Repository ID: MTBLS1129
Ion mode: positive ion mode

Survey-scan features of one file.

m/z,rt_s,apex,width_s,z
520.655,245,5.7e4,2,-
784.473,245,5.7e4,2,2
518.982,245,5.7e4,2,-
526.487,245,4.8e4,1,-
632.764,245,4.6e4,2,-
526.657,245,4.5e4,2,-
527.671,245,4.3e4,2,-
622.158,245,4.0e4,2,-
519.644,245,3.5e4,1,-
533.302,245,3.2e4,2,-
621.184,245,8.9e4,2,-
535.012,245,8.8e4,2,-
641.182,245,8.6e4,2,-
525.324,245,8.5e4,2,3
632.363,245,8.2e4,2,-
529.817,245,7.5e4,2,-
532.010,245,7.4e4,2,-
795.968,245,5.8e4,2,-
525.148,245,5.4e4,2,-
534.841,245,5.2e4,1,3
640.767,245,4.9e4,2,-
636.366,245,4.5e4,3,-
644.170,245,4.5e4,2,-
641.570,245,4.4e4,2,-
631.961,245,3.9e4,1,-
643.168,245,3.7e4,1,-
637.565,245,3.2e4,1,-
534.304,245,2.9e4,1,-
628.759,245,2.7e4,2,-
640.969,246,8.8e4,2,1
644.794,246,8.6e4,1,-
803.999,246,8.3e4,2,2
641.368,246,7.6e4,2,-
542.018,246,7.4e4,2,2
624.781,246,7.3e4,2,-
536.009,246,7.2e4,2,-
795.728,246,6.4e4,2,-
543.338,246,5.6e4,2,-
537.664,246,5.5e4,1,-
650.172,246,5.2e4,2,-
540.810,246,5.2e4,2,-
788.988,246,5.0e4,2,-
542.362,246,4.7e4,2,-
544.308,246,4.2e4,1,-
637.364,246,3.8e4,2,-
651.774,246,3.6e4,1,-
651.973,246,3.5e4,1,-
637.767,246,3.4e4,2,-
539.515,246,8.7e4,2,-
638.801,246,7.9e4,2,-
633.588,246,7.2e4,2,-
541.163,246,7.2e4,2,-
541.657,246,6.8e4,2,-
645.370,246,5.6e4,2,1
816.998,246,5.4e4,2,-
652.976,246,5.3e4,2,-
541.810,246,4.9e4,1,-
654.174,246,4.7e4,2,-
649.572,246,4.6e4,1,-
650.375,246,4.5e4,1,-
516.317,246,4.3e4,3,-
545.311,246,3.9e4,2,-
810.994,246,3.8e4,3,-
548.815,246,3.7e4,1,-
646.571,246,3.7e4,1,-
545.159,246,3.5e4,1,-
662.580,246,3.4e4,1,-
658.200,246,9.1e4,2,-
558.027,246,8.9e4,2,-
661.208,246,8.9e4,2,-
642.189,246,8.4e4,2,-
653.600,246,8.2e4,1,-
815.010,246,7.9e4,2,2
559.320,246,7.9e4,2,-
551.519,246,7.6e4,2,-
662.405,246,7.6e4,1,-
816.250,246,7.2e4,2,2
542.668,246,7.2e4,3,-
549.162,246,7.1e4,2,-
547.165,246,6.9e4,2,-
546.517,246,6.6e4,2,2
658.378,246,6.2e4,2,-
665.219,246,5.8e4,2,-
649.770,246,5.6e4,2,-
550.815,246,5.4e4,2,-
658.978,246,4.9e4,2,-
555.315,246,4.3e4,2,-
660.781,246,3.6e4,2,-
661.780,246,3.6e4,1,-
565.348,247,9.1e4,3,-
827.751,247,8.7e4,2,-
667.008,247,8.3e4,2,-
562.670,247,7.3e4,2,-
561.348,247,6.8e4,2,-
667.385,247,6.6e4,3,-
826.010,247,6.4e4,1,-
559.668,247,6.3e4,2,-
658.578,247,5.9e4,2,-
556.021,247,5.3e4,3,-
662.980,247,4.7e4,2,-
553.666,247,4.3e4,1,-
556.318,247,4.3e4,1,-
671.388,247,3.9e4,2,-
556.167,247,3.9e4,1,-
552.314,247,3.6e4,2,-
550.004,247,8.7e4,2,-
556.856,247,8.6e4,1,3
671.210,247,8.1e4,1,-
568.857,247,8.0e4,2,-
556.682,247,7.9e4,2,2
565.530,247,7.5e4,2,-
667.587,247,7.2e4,2,-
838.258,247,7.0e4,2,2
650.997,247,6.8e4,2,-
670.412,247,6.8e4,3,-
562.527,247,6.7e4,2,-
837.017,247,6.5e4,2,2
837.775,247,6.5e4,2,-
667.789,247,6.2e4,2,-
553.020,247,5.8e4,1,-
557.344,247,5.7e4,2,-
839.753,247,5.1e4,1,-
671.784,247,3.3e4,1,-
566.508,247,9.1e4,2,3
676.393,247,8.5e4,2,1
564.378,247,8.3e4,2,-
568.532,247,8.1e4,2,-
663.407,247,8.0e4,2,-
573.843,247,7.9e4,2,3
668.611,247,7.4e4,2,-
849.769,247,7.3e4,2,-
685.197,247,7.1e4,2,-
563.668,247,7.0e4,2,-
577.331,247,6.8e4,2,-
575.678,247,6.0e4,2,-
676.191,247,5.9e4,2,-
676.590,247,5.8e4,2,-
561.179,247,5.8e4,2,-
680.593,247,5.6e4,1,-
848.028,247,4.9e4,1,-
680.394,247,4.8e4,2,-
568.172,247,4.7e4,2,-
850.017,247,4.5e4,1,-
681.394,247,4.1e4,2,-
802.485,247,3.8e4,5,-
859.284,248,9.0e4,2,2
687.626,248,8.8e4,2,-
693.420,248,8.7e4,2,-
680.817,248,8.4e4,2,-
859.534,248,8.0e4,2,-
860.524,248,7.8e4,2,-
685.395,248,7.3e4,2,1
855.517,248,6.6e4,7,-
574.676,248,6.0e4,2,-
701.432,248,5.9e4,2,-
689.397,248,5.6e4,2,-
578.332,248,4.7e4,1,-
684.993,248,4.4e4,1,-
684.795,248,3.6e4,1,-
406.249,248,3.3e4,7,-
697.425,248,8.7e4,2,-
583.193,248,8.3e4,2,-
687.829,248,8.1e4,2,-
870.538,248,8.1e4,2,-
696.636,248,7.3e4,2,-
860.773,248,6.7e4,2,-
588.334,248,6.3e4,2,-
582.539,248,6.2e4,2,-
583.836,248,6.0e4,1,-
702.406,248,5.5e4,2,-
689.823,248,5.4e4,1,-
688.398,248,5.4e4,2,-
689.623,248,5.4e4,2,-
694.198,248,5.2e4,1,-
287.177,248,5.1e4,8,-
693.799,248,4.9e4,1,-
691.630,248,4.6e4,2,-
706.408,248,4.4e4,1,-
589.839,248,3.9e4,1,-
595.842,248,8.8e4,2,2
585.685,248,8.7e4,2,-
583.362,248,8.6e4,1,-
578.036,248,7.3e4,1,-
881.300,248,7.0e4,2,-
503.308,248,6.7e4,10,-
584.835,248,6.3e4,2,-
694.016,248,6.2e4,2,-
871.785,248,6.0e4,2,-
516.314,248,5.9e4,6,-
702.802,248,5.7e4,2,-
702.606,248,5.6e4,2,-
585.835,248,4.9e4,1,-
594.867,248,4.9e4,1,-
459.279,248,4.1e4,8,-
597.342,248,3.7e4,2,-
593.187,248,8.8e4,2,-
591.044,248,8.8e4,2,1
593.367,248,8.7e4,2,-
592.529,248,8.0e4,2,-
199.125,248,7.8e4,7,-
893.545,248,7.4e4,2,-
882.539,248,7.3e4,2,-
892.303,248,7.2e4,2,-
590.545,248,7.0e4,2,-
706.228,248,6.6e4,2,-
811.491,248,6.5e4,8,-
714.239,248,6.4e4,1,1
892.553,248,6.4e4,2,-
599.344,248,6.1e4,2,-
494.302,248,5.6e4,7,-
899.541,248,4.7e4,7,-
472.288,248,4.7e4,8,-
678.915,248,4.5e4,3,-
590.044,248,4.0e4,2,-
155.100,248,3.5e4,6,-
124.080,248,3.2e4,4,-
597.192,249,7.6e4,1,2
717.252,249,7.2e4,2,-
600.048,249,6.9e4,2,-
605.372,249,6.7e4,3,3
599.866,249,6.4e4,2,3
714.436,249,6.4e4,5,-
714.042,249,6.0e4,2,-
893.794,249,5.9e4,2,-
711.410,249,5.9e4,3,-
604.702,249,5.6e4,2,-
903.309,249,5.4e4,2,-
604.847,249,5.4e4,2,-
428.261,249,3.8e4,4,-
943.564,249,3.4e4,5,-
726.658,249,9.1e4,2,-
603.695,249,8.8e4,2,2
607.037,249,8.6e4,2,-
614.715,249,8.2e4,3,-
726.056,249,8.2e4,2,-
727.652,249,8.2e4,2,-
606.550,249,7.6e4,2,-
612.560,249,7.0e4,2,-
610.872,249,7.0e4,2,-
719.235,249,6.7e4,2,-
615.378,249,6.2e4,2,-
728.642,249,5.6e4,2,-
606.846,249,5.5e4,1,-
904.550,249,5.5e4,1,-
903.559,249,5.5e4,1,-
729.224,249,5.1e4,1,-
450.276,249,4.8e4,8,-
720.413,249,4.5e4,1,-
614.705,249,9.1e4,2,-
737.243,249,8.8e4,2,-
613.376,249,8.0e4,2,3
746.049,249,7.0e4,2,-
728.042,249,6.9e4,2,-
914.565,249,6.1e4,1,-
745.455,249,5.9e4,2,-
612.202,249,5.7e4,2,-
619.705,249,5.7e4,2,-
914.313,249,5.4e4,2,-
626.879,249,4.4e4,3,-
627.720,250,8.9e4,2,-
626.714,250,8.8e4,2,2
309.191,250,7.9e4,7,-
614.554,250,7.8e4,2,-
767.468,250,7.8e4,9,-
744.265,250,7.3e4,1,-
754.857,250,7.3e4,3,-
538.762,250,7.1e4,1,-
627.862,250,5.9e4,2,-
926.562,250,5.8e4,1,-
629.864,250,5.5e4,2,-
628.863,250,5.5e4,2,-
534.760,250,5.4e4,2,-
925.572,250,5.3e4,2,-
634.216,250,4.9e4,2,-
621.355,250,4.9e4,2,-
926.815,250,4.6e4,2,-
732.450,250,4.2e4,2,-
531.467,250,3.8e4,2,-
397.243,250,3.5e4,6,-
752.674,250,9.0e4,2,-
752.873,250,8.9e4,2,-
635.073,250,8.9e4,3,-
625.210,250,8.7e4,2,-
753.464,250,7.3e4,2,-
754.066,250,7.1e4,2,-
635.217,250,6.8e4,2,3
619.061,250,6.4e4,2,-
538.605,250,6.1e4,2,-
753.074,250,5.8e4,2,-
762.870,250,5.8e4,2,-
936.328,250,5.1e4,1,-
936.576,250,5.1e4,1,-
755.438,250,5.0e4,2,-
648.895,250,4.8e4,3,-
353.216,250,4.7e4,8,-
640.369,250,4.6e4,1,-
722.945,250,3.6e4,4,-
761.678,250,9.1e4,2,-
637.902,250,8.9e4,3,-
629.219,250,8.4e4,2,-
762.467,250,8.2e4,2,-
550.337,250,7.2e4,3,-
636.217,250,7.1e4,2,-
636.568,250,7.1e4,2,-
646.393,250,6.9e4,2,2
637.394,250,6.4e4,3,-
557.620,250,6.2e4,2,-
544.193,250,6.2e4,2,-
556.629,250,5.5e4,2,-
762.270,250,5.3e4,2,-
629.710,250,5.3e4,1,-
947.588,250,4.9e4,2,-
637.211,250,4.9e4,2,-
641.713,250,4.5e4,2,-
670.908,250,4.2e4,3,-
642.369,250,4.1e4,2,-
556.773,251,8.9e4,2,-
761.476,251,8.9e4,2,-
642.892,251,8.7e4,2,3
643.059,251,8.2e4,3,-
780.081,251,7.9e4,2,-
556.925,251,7.9e4,3,-
642.074,251,7.9e4,2,-
549.773,251,7.7e4,3,-
770.283,251,7.6e4,1,-
779.291,251,7.6e4,2,-
626.382,251,7.5e4,9,-
556.203,251,7.3e4,2,-
549.629,251,7.1e4,2,-
644.738,251,7.0e4,2,-
553.773,251,6.5e4,2,-
647.373,251,6.2e4,2,-
557.482,251,6.2e4,2,-
780.484,251,5.9e4,3,-
763.460,251,5.8e4,2,-
771.678,251,5.7e4,2,-
562.636,251,5.7e4,2,-
763.666,251,5.7e4,2,-
544.902,251,5.6e4,2,-
556.345,251,4.9e4,2,-
958.590,251,4.4e4,2,-
969.599,251,4.3e4,1,-
643.370,251,4.3e4,2,-
959.829,251,4.1e4,1,-
652.733,251,9.1e4,3,-
780.282,251,8.4e4,2,-
563.201,251,8.2e4,2,-
563.060,251,8.2e4,2,-
653.582,251,7.9e4,2,-
649.582,251,7.6e4,2,-
652.082,251,7.4e4,2,3
770.482,251,7.2e4,2,-
563.624,251,7.1e4,2,-
656.736,251,7.1e4,3,2
560.776,251,7.0e4,2,-
560.622,251,6.6e4,2,-
788.091,251,6.5e4,2,-
780.471,251,6.5e4,7,-
555.925,251,6.2e4,2,-
651.064,251,6.0e4,2,-
562.349,251,6.0e4,2,-
633.567,251,5.8e4,2,-
781.272,251,5.5e4,2,-
643.897,251,5.3e4,2,-
649.400,251,5.3e4,3,-
557.341,251,5.1e4,2,-
779.877,251,4.9e4,2,-
550.917,251,4.8e4,2,-
758.461,251,4.8e4,9,-
651.723,251,4.4e4,1,-
658.379,251,4.3e4,2,-
563.346,251,4.2e4,2,-
788.295,251,4.0e4,2,-
654.726,251,9.1e4,2,-
568.640,251,9.0e4,2,-
659.748,251,8.8e4,2,3
563.771,251,8.7e4,2,-
675.914,251,8.3e4,2,-
661.069,251,8.1e4,2,3
788.885,251,8.0e4,2,-
568.931,251,7.5e4,2,-
569.491,251,7.4e4,2,-
664.092,251,7.0e4,2,2
662.233,251,6.9e4,2,-
659.915,251,6.8e4,2,3
656.910,251,6.7e4,2,-
787.892,251,6.7e4,2,-
570.061,251,6.4e4,2,-
664.241,251,6.4e4,2,2
576.483,251,6.2e4,2,-
567.935,251,5.9e4,2,-
575.491,251,5.9e4,2,-
668.406,251,5.9e4,2,3
569.206,251,5.8e4,2,-
559.772,251,5.7e4,2,-
657.403,251,5.6e4,2,3
566.206,251,5.4e4,2,-
560.060,251,5.3e4,1,-
568.495,251,5.3e4,2,-
656.584,251,5.1e4,1,2
